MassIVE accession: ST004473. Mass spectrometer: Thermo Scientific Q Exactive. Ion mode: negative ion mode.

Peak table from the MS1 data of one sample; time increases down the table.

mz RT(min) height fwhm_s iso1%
550.623 17.19 2.7e5 5 -
469.344 17.19 2.5e5 4 -
829.491 17.19 2.4e5 4 -
386.787 17.20 1.2e6 10 -
209.004 17.20 8.2e5 53 -
721.960 17.20 4.4e5 4 -
885.966 17.20 4.3e5 5 -
365.965 17.20 3.7e5 3 -
516.952 17.20 2.5e5 4 -
778.936 17.20 2.3e5 2 -
553.989 17.20 1.1e6 15 -
304.818 17.20 7.5e5 2 -
687.020 17.20 5.8e5 1 -
386.732 17.20 4.2e5 7 -
665.984 17.20 4.1e5 4 -
781.003 17.20 3.8e5 2 -
295.089 17.20 2.9e5 6 -
522.011 17.20 2.8e5 2 -
797.543 17.20 2.7e5 10 -
639.956 17.20 2.4e5 3 -
911.494 17.20 1.9e5 5 -
803.963 17.21 6.3e5 2 -
595.492 17.21 3.1e5 2 -
511.026 17.22 2.5e5 3 -
128.005 17.22 2.1e5 9 -
750.981 17.22 1.4e6 35 -
223.150 17.22 8.0e5 5 -
78.959 17.22 7.6e5 1 -
845.964 17.22 4.1e5 5 -
636.493 17.22 4.0e5 3 -
387.323 17.22 3.7e5 6 -
521.969 17.22 3.6e5 2 -
792.979 17.22 3.1e5 5 -
548.957 17.22 2.3e5 3 -
756.543 17.23 3.7e5 3 -
915.487 17.23 3.3e5 5 -
804.463 17.23 2.8e5 2 -
141.955 17.23 2.7e5 10 -
778.992 17.23 9.6e5 24 -
362.982 17.23 5.7e5 9 -
955.988 17.23 5.2e5 5 -
226.028 17.23 3.2e5 2 -
733.015 17.23 2.4e5 5 -
471.009 17.24 9.2e5 48 -
82.003 17.24 6.6e5 4 -
644.975 17.24 4.5e5 8 -
576.998 17.24 4.0e5 3 -
630.960 17.24 2.8e5 3 -
280.979 17.24 8.5e5 31 -
304.815 17.24 7.0e5 2 -
635.992 17.24 6.5e5 13 -
265.017 17.24 5.5e5 23 -
594.963 17.24 4.6e5 2 -
686.479 17.24 3.3e5 4 -
662.010 17.24 2.6e5 2 -
459.095 17.24 2.6e5 3 -
684.980 17.24 2.4e5 2 -
659.002 17.25 4.5e5 5 -
105.038 17.25 4.3e5 11 -
554.490 17.25 3.6e5 2 -
677.466 17.25 2.8e5 3 -
926.967 17.25 9.7e5 38 -
758.968 17.25 6.4e5 7 -
904.984 17.25 3.7e5 3 -
669.979 17.25 3.6e5 2 -
776.509 17.25 3.6e5 4 -
920.046 17.25 3.5e5 5 -
829.491 17.25 3.4e5 4 -
526.987 17.25 3.2e5 2 -
870.491 17.25 3.1e5 2 -
763.962 17.25 2.9e5 2 -
688.974 17.25 2.8e5 3 -
654.004 17.25 2.6e5 3 -
923.473 17.25 2.5e5 5 -
624.484 17.26 5.0e5 10 -
603.973 17.26 5.0e5 10 -
673.974 17.26 3.9e5 2 -
521.970 17.26 3.6e5 2 -
534.980 17.26 2.9e5 2 -
944.506 17.26 2.7e5 5 -
386.735 17.26 4.4e5 4 -
551.446 17.26 3.1e5 4 -
513.488 17.26 2.9e5 5 -
592.975 17.26 2.9e5 2 -
129.056 17.26 2.7e5 8 -
591.970 17.26 2.6e5 4 -
387.270 17.27 1.2e6 7 -
222.892 17.27 8.6e5 2 -
304.818 17.27 7.8e5 10 -
602.977 17.27 4.2e5 3 -
841.472 17.27 3.5e5 5 -
932.527 17.27 2.7e5 1 -
706.988 17.27 2.7e5 2 -
200.973 17.27 2.7e5 10 -
802.953 17.27 2.7e5 5 -
845.465 17.27 2.3e5 4 -
529.986 17.27 1.9e5 3 -
668.977 17.27 1.6e6 34 -
740.978 17.27 6.2e5 21 -
469.354 17.27 6.1e5 6 -
612.002 17.27 5.0e5 3 -
562.971 17.27 4.9e5 3 -
694.505 17.27 4.8e5 1 -
561.975 17.27 4.0e5 2 -
688.945 17.27 3.9e5 4 -
726.981 17.27 3.4e5 4 -
534.996 17.27 3.0e5 9 -
99.038 17.27 2.9e5 5 -
805.029 17.27 2.6e5 2 -
227.005 17.27 2.6e5 2 -
611.960 17.27 2.5e5 2 -
632.952 17.28 4.9e5 27 -
796.960 17.28 4.7e5 6 -
799.046 17.28 4.4e5 4 -
488.984 17.28 3.4e5 2 -
595.491 17.28 3.3e5 2 -
580.996 17.28 3.0e5 2 -
265.075 17.28 2.9e5 2 -
863.007 17.28 2.8e5 3 -
155.033 17.28 2.5e5 6 -
510.025 17.28 9.8e5 45 -
223.149 17.28 8.5e5 4 -
723.025 17.28 3.4e5 3 -
788.990 17.28 3.1e5 2 -
676.993 17.28 2.6e5 7 -
967.968 17.28 2.5e5 3 -
139.730 17.28 2.4e5 4 -
903.508 17.29 4.0e5 6 -
443.997 17.29 2.8e5 3 -
106.041 17.29 7.7e5 3 -
130.088 17.29 7.3e5 19 -
838.044 17.29 5.5e5 2 -
183.014 17.29 2.8e5 4 -
127.997 17.30 1.5e6 56 -
262.877 17.30 2.8e5 4 -
881.047 17.30 2.6e5 2 -
628.477 17.30 6.9e5 6 -
932.027 17.30 4.2e5 2 -
451.989 17.30 3.7e5 13 -
546.475 17.30 3.5e5 2 -
633.980 17.30 3.2e5 6 -
896.019 17.30 3.1e5 2 -
693.964 17.30 2.7e5 2 -
975.953 17.30 2.6e5 2 -
386.784 17.31 1.2e6 5 -
468.703 17.31 5.3e5 3 -
82.003 17.31 6.3e5 8 -
874.486 17.31 5.3e5 2 -
882.472 17.31 4.0e5 2 -
550.622 17.31 2.9e5 3 -
904.983 17.31 2.9e5 6 -
305.227 17.32 8.0e5 4 -
141.966 17.32 6.6e5 4 -
509.988 17.32 3.0e5 3 -
767.984 17.32 2.2e5 9 -
621.998 17.32 2.2e5 2 -
685.976 17.32 3.9e5 5 -
570.986 17.32 2.4e5 4 -
99.038 17.32 1.9e5 5 -
141.145 17.33 1.1e6 19 -
594.990 17.33 1.0e6 5 36
628.478 17.33 5.5e5 2 -
747.988 17.33 3.3e5 2 -
706.987 17.33 3.0e5 4 -
759.470 17.33 2.8e5 2 -
783.994 17.33 2.7e5 3 -
295.089 17.33 2.3e5 5 -
78.959 17.33 9.7e5 9 -
728.022 17.33 4.5e5 7 -
687.020 17.33 3.8e5 4 -
654.004 17.33 3.3e5 2 -
139.731 17.33 3.1e5 2 -
963.974 17.33 3.1e5 2 -
911.494 17.33 2.7e5 6 -
390.001 17.34 4.1e5 2 -
878.961 17.34 2.9e5 2 -
779.963 17.34 2.7e5 6 -
142.074 17.34 7.1e5 7 -
583.483 17.34 5.0e5 2 -
874.486 17.34 5.0e5 2 -
657.498 17.35 1.4e6 35 -
653.506 17.35 4.1e5 1 -
673.029 17.35 3.5e5 5 -
387.267 17.35 1.4e6 5 -
840.970 17.35 5.1e5 8 -
714.956 17.35 5.1e5 25 -
73.029 17.35 4.5e5 10 -
576.999 17.35 3.8e5 3 -
462.938 17.35 3.7e5 5 -
551.444 17.35 3.1e5 4 -
526.987 17.35 2.9e5 2 -
345.221 17.35 2.6e5 3 -
143.023 17.36 8.8e5 54 -
554.991 17.36 4.3e5 4 -
97.027 17.36 3.7e5 1 -
494.995 17.36 3.7e5 5 -
956.487 17.36 3.1e5 3 -
157.054 17.36 2.9e5 2 -
940.516 17.36 2.9e5 1 -
263.149 17.36 2.8e5 5 -
